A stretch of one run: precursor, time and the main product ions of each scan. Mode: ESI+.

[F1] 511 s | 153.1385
- 40-100%: 153.1367
- 0-10%: 83.0868 95.0613 124.1148 135.0875

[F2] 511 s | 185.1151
- 40-100%: 185.1148
- 10-40%: 84.0405 161.9693 162.9715 164.1147 168.0972
- 0-10%: 171.0130

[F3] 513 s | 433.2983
- 40-100%: 433.2993
- 10-40%: 164.9827 180.9789 194.9939 213.0049 228.9961
- 0-10%: 109.1040 179.0025 267.0860 283.0796

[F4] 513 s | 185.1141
- 40-100%: 185.1147
- 0-10%: 109.0065 119.9745 127.0962 142.0864 145.9497 161.9694 164.1147 173.9851

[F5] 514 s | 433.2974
- 40-100%: 433.2982
- 10-40%: 179.0010 194.9928 213.0069 228.9998
- 0-10%: 164.9847 198.9963 267.0845 281.1031 431.3467

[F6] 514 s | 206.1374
- 40-100%: 113.0623 123.0906 135.0908 163.0973 178.1038 188.1274

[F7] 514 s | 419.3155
- 40-100%: 127.1481 149.0206 164.0670 293.1632 417.2896 417.3539
- 10-40%: 100.0837 167.1470 203.0738 407.2494

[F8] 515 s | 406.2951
- 40-100%: 182.0450 350.2327
- 10-40%: 351.2339
- 0-10%: 109.1020 164.0359 183.0487 352.2459 404.3139 404.3638 406.2976

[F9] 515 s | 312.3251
- 40-100%: 312.3268
- 10-40%: 114.0908 227.2004 267.0355 268.3011 295.2366 310.3035 310.3239
- 0-10%: 224.2007 237.1070

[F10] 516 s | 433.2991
- 40-100%: 433.2981
- 10-40%: 164.9873 179.0008 194.9993 197.0111 213.0050 229.0043
- 0-10%: 180.9810 198.9880 283.0835

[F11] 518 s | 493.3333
- 40-100%: 493.3344
- 10-40%: 181.0692 237.1293 263.1454 307.1374 307.1561
- 0-10%: 143.0824 174.9604 252.0943 491.3194

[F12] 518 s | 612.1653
- 40-100%: 223.0636 281.0517 297.0825 299.0629 355.0680
- 10-40%: 207.0333 225.0404 356.0681 357.0680 373.0804

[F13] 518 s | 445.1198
- 40-100%: 341.0210 359.0278 429.0902 430.0828
- 10-40%: 147.0667 149.0472 266.9981 342.0219 372.2936 443.3165

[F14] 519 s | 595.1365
- 40-100%: 223.0625 281.0506 297.0835 299.0615 355.0693
- 10-40%: 225.0413 298.0841 300.0628 356.0695 371.1007

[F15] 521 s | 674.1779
- 40-100%: 223.0638 225.0438 281.0523 297.0811 299.0637 474.9984 563.0697 564.0746 579.1082 580.1038

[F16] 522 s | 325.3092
- 40-100%: 323.1447 325.3089
- 10-40%: 195.0611 210.1319 234.9810 266.0078 282.3166 323.2194 323.2437 323.3348

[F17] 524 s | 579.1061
- 40-100%: 563.0690 577.3938
- 10-40%: 149.0462 240.9864 281.0496 359.0267 411.1799 475.0058 509.2930 564.0763

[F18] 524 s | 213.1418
- 40-100%: 213.1426
- 10-40%: 113.0176 195.1350 197.1054
- 0-10%: 123.1145 127.0370 133.1056 174.0751

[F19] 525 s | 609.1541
- 40-100%: 295.0690 355.0731 369.0851 370.0819 371.0984 372.0951 443.1042
- 10-40%: 223.0679 281.0481 285.0029

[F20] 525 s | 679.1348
- 40-100%: 239.0038 255.0005 677.4855 679.1344
- 10-40%: 270.9989 340.3688 660.6560 661.6754 676.1750 677.5328

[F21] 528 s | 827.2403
- 40-100%: 101.0611 270.9959 805.5627 806.5714 807.5769 823.6316 824.6515 825.4984 825.6301 825.6821

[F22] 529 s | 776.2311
- 40-100%: 355.0691 371.1003
- 10-40%: 223.0645 281.0492 285.0101 299.0597 341.0161 356.0694 372.1031 445.1205

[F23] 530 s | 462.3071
- 40-100%: 156.1383 462.3055
- 10-40%: 222.0938
- 0-10%: 100.0758 156.1630 157.1329 235.1730 258.1894 297.0919 299.0654

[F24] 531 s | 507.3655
- 40-100%: 323.1782 462.3103
- 10-40%: 135.0174 156.1386 239.0029 241.1032 267.1153 341.1879 400.9825 463.3061

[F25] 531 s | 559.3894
- 40-100%: 391.1955 503.3242
- 10-40%: 282.1066 381.2821 392.1967 447.2633 448.2763 449.2989 556.5473 557.5404

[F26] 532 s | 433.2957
- 40-100%: 433.2963
- 10-40%: 178.9996 180.0348 196.9724 197.0099 210.9886 228.9999 279.1775 326.9637 344.9696

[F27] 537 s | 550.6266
- 40-100%: 550.6288
- 10-40%: 298.3467
- 0-10%: 114.0936 163.0764 212.0245 299.3508 307.2351 325.1451 335.2443 535.3870

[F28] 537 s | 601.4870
- 40-100%: 601.4859
- 10-40%: 179.0002
- 0-10%: 164.9856 194.9955 197.0105 210.9929 213.0050 229.0015 267.0909 281.1060

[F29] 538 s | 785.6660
- 40-100%: 179.0000 194.9957 229.0014 533.3859 534.3914 783.6501 785.6555
- 10-40%: 213.0074 214.9858 281.1084

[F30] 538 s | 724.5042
- 40-100%: 493.2497 679.4456 724.5007
- 10-40%: 511.2586 549.3177 567.3254 605.3688 623.3870 661.4391 680.4501

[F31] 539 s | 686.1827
- 40-100%: 223.0631 281.0504 299.0622 355.0701 371.1001 686.1805
- 10-40%: 225.0432 297.0819 356.0707 372.1037

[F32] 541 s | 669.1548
- 40-100%: 355.0705 371.1005
- 10-40%: 281.0522 285.0077 299.0644 356.0719 357.0707 372.1019 373.0979 643.5884

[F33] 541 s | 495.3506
- 40-100%: 495.3486
- 10-40%: 121.0015 181.0679 191.1450 237.1286 309.1513
- 0-10%: 147.0984 193.0656 238.1317 475.4123

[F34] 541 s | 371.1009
- 40-100%: 355.0708
- 10-40%: 266.9973 267.9977 281.0511 285.0099 356.0688 357.0708 371.1005
- 0-10%: 250.9676 268.9824

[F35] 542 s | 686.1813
- 40-100%: 223.0640 281.0523 299.0638 355.0697 371.0998 686.1838
- 10-40%: 267.0008 356.0723 372.1024 373.1003

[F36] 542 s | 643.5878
- 40-100%: 643.5856
- 10-40%: 121.0150 391.3078 601.4814 602.4835
- 0-10%: 137.0074 153.0032 171.0115 373.2922 414.3176

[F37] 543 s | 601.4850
- 40-100%: 601.4859
- 10-40%: 179.0017 194.9960
- 0-10%: 164.9876 179.9993 197.0095 210.9917 213.0050 229.0024 281.1055

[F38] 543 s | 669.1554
- 40-100%: 355.0675 371.1018 643.5850 644.5903
- 10-40%: 223.0633 267.0013 281.0489 299.0608 356.0648 372.1057

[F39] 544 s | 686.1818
- 40-100%: 223.0612 281.0495 297.0884 299.0737 355.0700 371.0986 686.1827
- 10-40%: 225.0386 300.0726 429.0898

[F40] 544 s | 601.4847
- 40-100%: 601.4857
- 10-40%: 179.0027
- 0-10%: 164.9846 180.9802 194.9980 196.9766 197.0110 210.9907 228.9996 267.0889

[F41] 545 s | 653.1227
- 40-100%: 149.0456 415.0335 460.9511 637.0991 638.0895 653.1241
- 10-40%: 240.1007 461.9508 549.0303 639.0983

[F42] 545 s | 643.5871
- 40-100%: 643.5879
- 10-40%: 121.0142 137.0092 171.0133 391.3058 392.3091 601.4797 602.4806 603.4831
- 0-10%: 393.3050

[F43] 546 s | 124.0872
- 40-100%: 124.0859
- 0-10%: 105.9545

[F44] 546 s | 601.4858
- 40-100%: 601.4865
- 10-40%: 164.9846 178.9999 194.9956 197.0096 198.9894 210.9915 213.0043 229.0009
- 0-10%: 180.9772

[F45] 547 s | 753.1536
- 40-100%: 753.1498
- 10-40%: 239.0073 256.9795 357.0685 509.2946
- 0-10%: 238.9667 339.0927 750.1823 750.4631 751.2100

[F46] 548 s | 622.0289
- 40-100%: 622.0247
- 10-40%: 580.2111 581.2133 582.2284
- 0-10%: 340.0011 412.0244 413.9773 477.9985 540.0125 558.0275

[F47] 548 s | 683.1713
- 40-100%: 297.0824 355.0635 369.0800 371.0971 373.0989 443.1029 644.5893
- 10-40%: 227.0229 281.0527 667.6307

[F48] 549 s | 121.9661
- 40-100%: 121.9664
- 0-10%: 103.9560

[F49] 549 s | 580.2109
- 40-100%: 339.9989 412.0288 580.2099
- 10-40%: 199.8971 239.9729 266.9963 301.0582 305.2440 306.0216 340.9992

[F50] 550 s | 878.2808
- 40-100%: 355.0677 878.2794
- 10-40%: 299.0588 357.0694 429.0897 592.5003 637.1009 638.0934 639.0986 863.5354

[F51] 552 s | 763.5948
- 40-100%: 433.2968 601.4896 602.4863
- 10-40%: 178.9979 224.9862 239.0049 281.1060 511.2904 745.5763 760.5479

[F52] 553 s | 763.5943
- 40-100%: 601.4861 760.5538
- 10-40%: 224.9884 433.2959 434.2969 509.2980 602.4879 603.4827 678.4925 745.5784

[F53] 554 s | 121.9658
- 40-100%: 121.9655
- 0-10%: 103.9552

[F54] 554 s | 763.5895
- 40-100%: 179.0003 239.0054 433.2998 601.4877 602.4874
- 10-40%: 164.9879 255.0003 512.3022 679.4842 760.5560

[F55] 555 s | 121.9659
- 40-100%: 121.9653
- 0-10%: 103.9549

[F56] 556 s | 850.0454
- 40-100%: 807.9987
- 10-40%: 675.9836 809.0091 850.0526
- 0-10%: 355.0715 371.0941 445.1243 543.9683 655.9695 847.7307

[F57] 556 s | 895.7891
- 40-100%: 579.5410 593.5130 594.5280 611.5224
- 10-40%: 239.0019 467.3584 580.5433 621.5482 878.5949 892.5848

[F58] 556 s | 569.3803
- 40-100%: 156.1399 402.1863 569.3852
- 10-40%: 109.1032 130.1638 264.2127 346.1228 403.1938 458.2802 555.3875

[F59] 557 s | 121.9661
- 40-100%: 121.9652
- 0-10%: 92.9311 103.9576

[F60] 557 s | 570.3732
- 40-100%: 570.3773
- 10-40%: 156.1399 402.1843
- 0-10%: 123.0889 124.0846 192.0658 265.0694 289.0471 404.2782 554.4333

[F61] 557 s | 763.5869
- 40-100%: 433.3021 601.4868
- 10-40%: 239.0045 252.9845 256.9973 434.3030 511.2911 602.4902 603.4817 760.5587

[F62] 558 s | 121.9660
- 40-100%: 121.9663
- 0-10%: 103.9570

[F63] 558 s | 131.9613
- 40-100%: 121.9654 131.9624
- 0-10%: 122.2017

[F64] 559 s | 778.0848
- 40-100%: 693.9872
- 10-40%: 164.9915 239.0255 425.1900 521.9651 541.9612 676.4658 736.0520 761.5633 776.5419

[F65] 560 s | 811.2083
- 40-100%: 179.0016 239.0022 677.4847 769.6718 770.6902 795.6406 808.8680
- 10-40%: 210.9853 487.1737 581.5378

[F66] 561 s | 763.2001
- 40-100%: 223.0638 266.9969 281.0500 299.0610 355.0684 371.0990 372.1013 601.4835 760.2032 761.2023

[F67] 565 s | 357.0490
- 40-100%: 266.9949 269.0044 326.9904 341.0173 355.0732
- 10-40%: 247.1580 285.0049 308.9510 343.0190 355.2850

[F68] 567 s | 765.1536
- 40-100%: 433.3070 601.4886 602.4891
- 10-40%: 194.9992 374.0861 434.3089 603.5138 746.5707 762.5460 765.1598

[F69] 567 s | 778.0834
- 40-100%: 693.9879
- 10-40%: 102.1283 185.1185 214.9536 239.0036 252.9863 267.0089 736.0299 775.5284 778.0895

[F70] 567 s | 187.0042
- 40-100%: 187.0060
- 10-40%: 162.9913 163.9882 164.9894 173.9860 174.9848

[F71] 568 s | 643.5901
- 40-100%: 643.5872
- 10-40%: 116.9930 123.1176 153.0028 164.0441 391.3066 532.3680 535.3458 602.4868 640.4992

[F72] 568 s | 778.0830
- 40-100%: 693.9897 778.0881
- 10-40%: 211.2338 239.0022 270.9923 323.0923 409.9643 425.1955 736.0437 776.5330

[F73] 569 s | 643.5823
- 40-100%: 99.1152 121.0138 153.0024 253.2885 373.2996 533.4119 601.4877 602.4932 613.3186 643.5890

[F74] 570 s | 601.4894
- 40-100%: 179.0001 229.0039
- 10-40%: 180.0014 182.9906 197.0071 198.9918 220.0238 230.0002 241.2200 282.0981

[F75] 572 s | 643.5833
- 40-100%: 643.5927
- 10-40%: 157.0181 193.0702 321.3582 391.3162 407.1860 414.3253 461.4807 601.4716 602.5290

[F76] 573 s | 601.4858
- 40-100%: 601.4864
- 10-40%: 178.9996 194.9974 210.9849 213.0086 229.0036 267.0941 283.0826 351.1789 599.6310

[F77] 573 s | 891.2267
- 40-100%: 299.0576 355.0663 429.0917 579.5416 889.5878
- 10-40%: 342.0240 356.0693 359.0320 431.0831 593.5060

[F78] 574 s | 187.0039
- 40-100%: 163.9888 187.0018
- 10-40%: 121.9650 173.9804 174.0046 174.9892
- 0-10%: 86.0942

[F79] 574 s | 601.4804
- 40-100%: 601.4856
- 10-40%: 194.9953 196.9916 213.0055 398.2846 435.2790 580.3775 583.4279 599.6019
- 0-10%: 180.9988

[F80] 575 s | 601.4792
- 40-100%: 601.4820
- 10-40%: 164.9900 178.9943 194.9938 196.9786 213.0325 229.0149 230.9798 299.0739 437.2773

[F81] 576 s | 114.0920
- 40-100%: 114.0910
- 10-40%: 113.1320 114.1278
- 0-10%: 114.3875

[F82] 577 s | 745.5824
- 40-100%: 224.9834 411.1946 677.4907 745.5891
- 10-40%: 225.9874 240.9870 274.9972 310.0820 325.0777 407.1960

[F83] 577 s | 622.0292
- 40-100%: 622.0270
- 10-40%: 248.9206 331.9477 391.9806 392.9756 413.9788 456.9892 476.0045 511.2605 619.6022

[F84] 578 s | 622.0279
- 40-100%: 622.0289
- 10-40%: 246.9194 254.9321 267.9374 415.2802 475.9886 537.4316
- 0-10%: 289.0626 619.4268 619.6030

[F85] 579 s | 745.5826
- 40-100%: 224.9892 239.0034 254.9941 745.5862
- 10-40%: 224.9367 225.9901 234.9693 339.0935 359.0810 677.4776

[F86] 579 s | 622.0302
- 40-100%: 331.9679 349.9802 373.9550 415.9687 559.0042 568.3486 601.4395 619.3979 619.5872 620.4025

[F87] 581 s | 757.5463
- 40-100%: 239.0031 254.9974 509.2996 757.5513
- 10-40%: 252.9802 339.0925 425.2068 510.3030 511.2893 677.4836

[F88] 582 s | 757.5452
- 40-100%: 239.0028 509.2975 757.5391
- 10-40%: 254.9946 270.9923 323.0898 339.0919 407.1935 425.1929 677.4913

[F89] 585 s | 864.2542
- 40-100%: 862.2531
- 10-40%: 173.1133 223.2049 281.0598 359.0487 374.0847 408.2014 724.3910 851.1066 862.5765

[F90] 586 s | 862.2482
- 40-100%: 862.2557
- 10-40%: 299.0638
- 0-10%: 239.9678 253.9844 254.9786 446.1070 601.5005 842.6672 858.0941 859.5554

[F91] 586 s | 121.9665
- 40-100%: 121.9668
- 10-40%: 103.9548

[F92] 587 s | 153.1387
- 40-100%: 153.1367
- 10-40%: 153.1155 153.2122
- 0-10%: 153.1610 153.4754

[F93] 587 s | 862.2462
- 40-100%: 862.2488
- 10-40%: 184.0748 254.9682 314.2724 355.0645 357.0620 371.1014 372.1099 794.8452 859.6508

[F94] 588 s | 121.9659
- 40-100%: 121.9676
- 10-40%: 103.9561
- 0-10%: 104.2494

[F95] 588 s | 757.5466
- 40-100%: 239.0015 423.1869 509.3003 757.5576
- 10-40%: 238.9645 256.9576 270.9963 426.2051 678.4821 742.5322

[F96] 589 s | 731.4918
- 40-100%: 209.0271 307.1109 495.2589 551.3320 607.3902 663.4401 665.4715 687.4261 727.4722 729.5703

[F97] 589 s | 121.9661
- 40-100%: 121.9650
- 10-40%: 103.9550
- 0-10%: 82.9402

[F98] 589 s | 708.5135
- 40-100%: 383.1407 439.2010 495.2673 551.3282 607.3871 663.4543 708.5157
- 10-40%: 384.1456 496.2721 665.4630

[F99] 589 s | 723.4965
- 40-100%: 495.2683 663.4570 664.4557
- 10-40%: 383.1391 439.2032 551.3311 552.3319 607.3948 608.3923 685.4427

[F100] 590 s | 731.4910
- 40-100%: 731.4899
- 10-40%: 495.2670 551.3333 552.3276 607.3801 663.4596 688.4424
- 0-10%: 496.2798 686.4377 727.4808

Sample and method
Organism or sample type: Homo sapiens
Mass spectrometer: maXis
Clinical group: severe dental caries
Material: saliva
Method: C18 reverse phase, ESI positive, maXis
Extract: methanol-water (4:1)
Dentition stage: Mixed
Title: Children Saliva
